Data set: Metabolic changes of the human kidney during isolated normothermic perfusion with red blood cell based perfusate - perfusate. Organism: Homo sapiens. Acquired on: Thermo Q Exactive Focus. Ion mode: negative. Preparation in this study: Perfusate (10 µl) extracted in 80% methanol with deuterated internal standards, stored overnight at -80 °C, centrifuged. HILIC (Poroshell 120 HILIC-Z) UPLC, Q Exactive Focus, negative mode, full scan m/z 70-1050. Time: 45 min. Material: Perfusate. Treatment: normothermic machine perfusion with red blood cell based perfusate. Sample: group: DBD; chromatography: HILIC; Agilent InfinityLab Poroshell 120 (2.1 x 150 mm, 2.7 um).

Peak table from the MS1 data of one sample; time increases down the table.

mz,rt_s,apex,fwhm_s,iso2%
292.115,644,5.1e4,10,-
284.919,644,4.0e4,11,-
219.087,644,3.8e4,12,-
202.945,644,3.6e4,26,-
148.024,644,1.1e5,13,-
299.024,644,6.8e4,6,-
187.024,644,6.1e4,29,-
280.103,644,4.8e4,5,-
203.092,644,3.7e4,14,-
218.067,645,9.4e4,9,-
112.040,645,6.8e4,17,-
142.979,645,5.2e4,36,-
281.027,645,3.3e5,6,-
244.939,645,6.7e4,5,-
202.012,645,4.2e4,4,-
201.071,645,4.2e4,5,-
165.040,645,3.3e5,10,-
190.018,645,1.1e5,12,-
240.000,645,8.8e4,6,-
247.039,645,7.8e4,5,-
98.972,645,6.5e4,26,-
413.170,645,6.4e4,16,-
389.037,645,4.5e4,6,-
230.067,645,3.8e4,14,-
203.067,645,3.6e4,6,-
205.035,646,2.1e5,7,-
175.024,646,2.1e5,10,-
461.077,646,2.0e5,6,-
161.009,646,8.7e4,8,-
189.040,646,8.4e4,11,-
205.071,646,7.9e4,49,-
551.091,646,7.1e4,5,-
460.081,646,5.8e4,5,-
267.011,646,4.1e4,7,-
432.147,646,3.8e4,12,-
122.033,646,3.7e4,3,-
249.098,646,3.5e4,12,-
157.014,646,3.4e4,15,-
175.016,646,5.0e4,14,-
184.061,646,4.1e4,11,-
202.035,646,1.7e5,9,-
168.981,646,1.4e5,9,-
501.126,647,3.9e4,4,-
481.083,647,3.8e4,10,-
191.019,647,1.7e5,15,-
420.099,647,8.0e4,6,-
294.976,647,4.1e4,6,-
355.088,647,3.8e4,16,-
357.288,647,3.6e4,4,-
138.970,647,1.7e5,8,-
202.072,647,1.3e5,11,-
182.997,647,1.3e5,11,-
207.014,648,2.2e5,7,-
194.915,648,1.0e5,18,-
238.942,648,8.6e4,7,-
123.027,648,6.1e4,85,-
543.105,648,4.1e4,7,-
85.029,648,2.0e5,3,-
553.161,649,1.6e5,6,-
385.095,649,9.8e4,11,-
497.128,649,9.5e4,8,-
560.151,649,9.2e4,5,-
176.019,649,6.2e4,11,-
341.109,649,5.0e4,18,-
118.999,649,4.6e4,11,-
455.121,649,3.7e4,9,-
487.061,649,3.6e4,13,-
356.918,649,5.7e4,2,-
455.035,649,3.6e4,9,-
127.051,649,1.9e5,12,-
85.029,650,3.2e5,1,-
147.021,650,1.1e5,5,-
148.052,650,6.4e4,2,-
453.101,650,1.3e5,11,-
105.038,650,1.1e5,13,-
531.011,650,8.7e4,10,-
401.129,650,8.1e4,16,-
107.045,650,4.3e4,11,-
379.085,650,1.7e5,17,-
717.217,650,1.7e5,9,-
737.194,650,1.5e5,9,-
533.009,650,9.1e4,10,-
391.120,650,6.0e4,11,-
103.003,651,3.3e5,34,-
361.110,651,4.3e4,13,-
140.986,651,3.8e4,5,-
146.065,651,1.4e5,15,-
645.191,651,1.4e5,16,-
139.016,651,1.9e5,22,-
75.008,651,6.2e4,12,-
113.036,651,5.4e4,13,-
75.006,651,4.3e4,12,-
455.081,652,3.7e4,9,-
158.009,652,3.8e4,12,-
356.923,653,9.4e4,7,-
440.109,653,7.3e4,15,-
125.900,653,3.5e4,15,-
459.032,653,3.5e4,12,-
114.020,654,3.8e4,13,-
105.019,654,2.0e5,39,-
711.105,654,3.9e4,8,-
722.201,655,2.1e5,12,-
96.960,655,1.5e5,1,-
160.025,655,7.3e4,12,-
533.067,655,7.3e4,14,-
220.119,656,1.6e5,10,-
175.013,656,1.2e5,11,-
315.040,656,6.4e4,12,-
146.082,656,3.5e4,9,-
288.083,656,4.2e4,46,-
357.288,657,7.8e4,8,-
119.070,657,5.0e4,8,-
369.982,657,1.3e5,10,-
635.086,657,1.1e5,10,-
471.048,658,2.1e5,10,-
159.077,658,1.9e5,16,-
112.937,658,1.6e5,12,-
705.111,658,3.1e5,7,-
405.102,658,2.7e5,15,-
91.031,658,4.0e4,6,-
132.030,658,2.8e5,13,-
697.007,658,8.9e4,7,24
696.009,659,9.1e4,7,-
317.039,659,6.2e4,9,-
173.499,659,1.8e5,10,-
316.540,659,5.5e4,7,-
370.979,659,4.9e4,7,-
695.010,659,3.9e4,7,-
634.087,659,8.5e4,10,-
96.957,659,5.6e4,5,-
118.999,659,5.0e4,9,-
293.018,659,4.5e4,4,-
148.050,660,5.3e4,9,-
228.049,660,5.0e4,9,-
305.098,660,4.9e4,5,-
112.098,660,8.5e4,7,-
505.100,660,4.3e4,4,-
174.040,660,2.5e5,12,-
368.984,660,1.2e5,9,-
147.043,660,5.1e4,6,-
315.254,660,4.1e4,42,-
302.005,660,3.6e4,9,-
149.056,661,2.7e5,6,-
188.056,661,1.8e5,10,-
156.087,661,1.7e5,8,-
155.078,661,1.6e5,9,-
433.131,661,1.3e5,8,-
139.080,661,1.2e5,10,-
190.035,661,8.6e4,8,-
168.027,661,6.8e4,7,-
357.282,661,6.3e4,4,-
494.055,661,6.0e4,6,42
88.012,661,4.1e4,44,-
353.997,661,1.5e5,14,-
444.176,661,8.7e4,7,-
102.056,661,7.8e4,7,-
344.005,661,7.2e4,9,-
179.073,661,4.1e4,9,-
75.009,661,3.8e4,27,-
204.051,661,3.4e4,13,-
159.095,661,7.0e4,6,-
129.038,661,5.0e4,14,-
138.074,661,4.5e4,6,-
317.539,661,4.0e4,10,-
371.119,661,4.0e4,14,-
405.027,661,3.4e4,8,-
115.040,662,2.0e5,30,-
174.994,662,1.1e5,10,-
174.497,662,8.0e4,10,-
187.061,662,5.2e4,15,-
173.999,662,3.5e4,4,-
148.991,662,3.0e5,11,-
133.014,662,2.9e5,10,-
91.031,662,4.2e4,3,-
160.935,662,3.7e4,17,-
171.499,662,3.5e4,2,-
649.193,662,7.1e4,8,-
445.968,662,6.9e4,9,-
678.037,662,5.9e4,5,-
140.986,662,4.5e4,12,-
122.033,662,4.0e4,7,-
393.662,663,7.0e4,7,-
662.060,663,6.3e4,4,-
460.105,663,3.9e4,6,-
261.073,663,3.6e4,12,-
671.162,663,1.4e5,5,25
335.034,663,9.6e4,6,-
600.138,663,8.6e4,6,23
677.038,663,6.3e4,7,-
661.061,664,5.8e4,4,-
119.069,664,5.4e4,29,-
679.035,664,3.7e4,6,-
391.044,664,2.1e5,6,-
316.052,664,1.2e5,8,-
299.565,664,6.3e4,6,-
446.965,664,5.5e4,4,-
338.016,664,4.2e4,8,-
201.025,665,1.6e5,11,-
411.020,665,1.3e5,8,-
444.970,665,1.2e5,6,-
98.964,665,5.0e4,7,-
98.956,665,2.4e5,10,-
174.937,666,2.4e5,7,-
178.963,666,4.9e4,9,-
118.023,666,3.8e4,16,-
282.962,666,4.0e4,9,-
91.031,666,3.5e4,4,-
194.927,666,1.8e5,5,-
97.959,666,4.1e4,12,-
476.083,667,1.0e5,12,-
216.070,667,8.8e4,9,-
465.995,667,6.6e4,14,-
118.942,667,4.5e4,9,-
122.032,667,3.7e4,3,-
321.041,667,8.4e4,10,-
115.004,667,8.3e4,15,-
159.066,668,1.1e5,19,-
291.219,668,4.1e4,4,-
329.194,668,3.5e4,4,-
146.025,668,3.6e4,37,-
147.030,668,2.2e5,17,-
290.953,668,5.9e4,6,-
392.010,669,1.2e5,17,-
88.040,669,1.1e5,2,-
487.128,669,8.2e4,5,-
643.088,669,8.0e4,11,-
646.256,669,6.3e4,9,-
321.542,669,4.4e4,6,-
428.001,669,6.0e4,8,-
161.045,669,2.0e5,43,-
160.954,670,3.5e4,10,-
122.033,670,4.4e4,6,-
91.030,670,3.4e4,2,-
88.040,671,1.3e5,4,-
343.568,671,4.3e4,8,-
166.509,671,5.6e4,7,-
136.991,671,5.0e4,68,-
349.098,671,8.4e4,42,-
467.993,671,7.1e4,13,-
358.143,671,5.1e4,7,-
366.985,671,4.5e4,8,-
393.043,671,4.4e4,8,-
129.056,672,2.5e5,235,-
343.066,672,1.5e5,7,-
617.117,672,1.3e5,8,-
337.019,672,7.9e4,8,-
332.038,672,6.4e4,8,-
119.069,672,5.4e4,17,-
508.086,672,5.1e4,2,-
244.001,672,4.9e4,9,-
203.103,672,4.8e4,11,-
638.095,672,3.9e4,7,-
91.031,672,3.5e4,3,-
165.509,672,3.5e4,4,-
687.139,672,3.1e5,10,-
494.049,672,1.9e5,4,-
217.003,672,1.6e5,12,-
247.093,672,1.5e5,10,-
472.573,672,1.0e5,6,-
332.027,672,6.6e4,6,-
159.114,672,6.0e4,9,-
618.112,672,5.4e4,8,-
77.298,672,4.0e4,7,-
285.041,672,3.8e4,4,-
273.073,672,1.3e5,13,-
164.510,672,1.1e5,11,-
425.017,672,9.3e4,7,-
124.040,672,6.3e4,141,-
169.976,672,5.2e4,9,-
369.060,672,3.4e4,7,-
307.554,673,2.9e5,8,-
421.041,673,2.6e5,14,-
163.025,673,2.5e5,30,-
165.009,673,1.3e5,8,-
721.066,673,1.2e5,6,-
504.994,673,7.4e4,8,-
311.018,673,6.9e4,6,-
583.173,673,5.7e4,12,-
168.006,673,5.4e4,7,-
494.550,673,5.2e4,4,-
340.021,673,4.7e4,3,-
411.033,673,3.8e4,8,-
148.052,673,6.3e4,5,-
96.986,673,3.6e4,6,-
140.986,674,4.8e4,3,-
98.967,674,4.9e4,15,-
290.954,674,6.2e4,3,-
92.975,674,4.9e4,16,-
131.035,675,2.0e5,13,-
88.040,675,9.2e4,2,-
212.005,675,6.0e4,4,-
125.900,675,3.6e4,14,-
160.061,675,9.0e4,14,-
119.000,675,5.7e4,16,-
98.967,675,4.6e4,25,-
122.033,675,4.3e4,3,-
187.072,675,3.9e4,18,-
581.114,675,3.5e4,6,-
130.948,676,1.5e5,15,-
142.996,676,6.7e4,36,-
423.038,677,8.9e4,13,-
386.039,677,6.4e4,8,-
833.194,677,6.6e4,10,-
580.163,677,4.2e4,6,-
88.040,677,1.0e5,22,-
175.036,678,5.3e4,10,-
420.027,678,4.6e4,8,-
91.031,678,3.8e4,3,-
463.978,679,1.6e5,11,-
122.907,679,7.4e4,13,-
555.154,679,6.2e4,28,-
388.999,679,5.2e4,10,-
487.062,679,3.7e4,18,-
96.986,679,3.5e4,4,-
171.006,680,2.5e5,13,-
99.006,681,2.8e5,108,-
142.979,681,4.0e4,14,-
229.012,681,9.7e4,13,-
387.997,682,2.9e5,10,-
461.980,682,1.8e5,11,-
418.031,682,1.3e5,11,-
140.917,682,1.1e5,16,-
862.270,682,7.3e4,9,-
154.062,683,3.1e5,31,-
168.050,683,1.0e5,75,-
126.056,683,5.7e4,13,-
861.267,683,2.0e5,9,-
123.021,683,1.9e5,19,-
348.103,683,1.4e5,66,-
1007.320,683,6.5e4,8,-
539.138,683,5.0e4,9,-
364.055,683,4.0e4,20,-
792.240,683,4.0e4,7,-
122.033,683,3.8e4,5,-
790.243,684,1.5e5,10,-
549.166,684,9.7e4,9,-
645.186,684,7.9e4,14,-
566.157,684,7.8e4,6,-
458.070,684,6.5e4,10,-
271.065,684,5.2e4,11,-
525.144,684,4.6e4,10,-
232.979,684,3.7e4,28,-
149.009,684,3.2e5,38,-
585.164,684,5.4e4,8,-
125.024,684,3.4e4,20,-
190.035,684,1.7e5,8,-
177.040,685,3.2e5,37,-
316.116,685,1.9e5,10,-
95.980,685,8.2e4,35,-
91.031,685,3.4e4,7,-
110.985,685,7.8e4,18,-
371.082,685,6.3e4,19,-
221.066,685,5.6e4,22,-
242.080,685,3.8e4,10,-
156.005,685,1.2e5,200,-
791.246,685,5.0e4,12,-
96.976,686,1.0e5,19,-
96.977,686,4.1e4,16,-
210.992,687,5.0e4,18,-
270.003,687,5.0e4,28,-
427.007,687,5.6e4,11,-
214.048,688,1.1e5,12,-
168.990,688,8.1e4,13,-
100.985,688,5.7e4,26,-
125.900,688,3.6e4,4,-
119.070,688,4.9e4,8,-
96.986,688,3.6e4,18,-
373.065,688,5.9e4,11,-
390.064,688,4.4e4,8,-
225.008,689,3.4e4,9,-
228.876,689,4.3e4,22,-
287.081,690,2.8e5,55,-
723.198,690,9.8e4,10,-
159.077,690,5.7e4,3,-
189.088,690,4.3e4,10,-
210.028,690,8.1e4,10,-
272.971,690,7.4e4,12,-
272.826,690,5.3e4,21,-
271.093,691,1.6e5,9,-
290.088,691,2.0e5,10,-
176.064,691,4.8e4,16,-
210.910,691,3.9e4,8,-
386.049,692,1.5e5,11,-
158.993,692,1.2e5,12,-
196.976,692,2.9e5,10,-
306.082,692,4.8e4,8,-
270.877,692,4.6e4,7,-
159.077,692,3.5e4,2,-
156.001,692,2.5e5,203,-
274.824,692,6.0e4,23,-
311.086,692,5.7e4,9,-
272.876,692,4.7e4,7,-
232.998,692,3.6e4,10,-
175.024,693,1.2e5,11,-
195.905,693,6.6e4,7,-
576.189,693,4.6e4,8,-
96.995,693,4.1e4,8,-
274.872,693,1.7e5,5,-
216.928,693,9.5e4,7,-
368.040,693,7.2e4,9,-
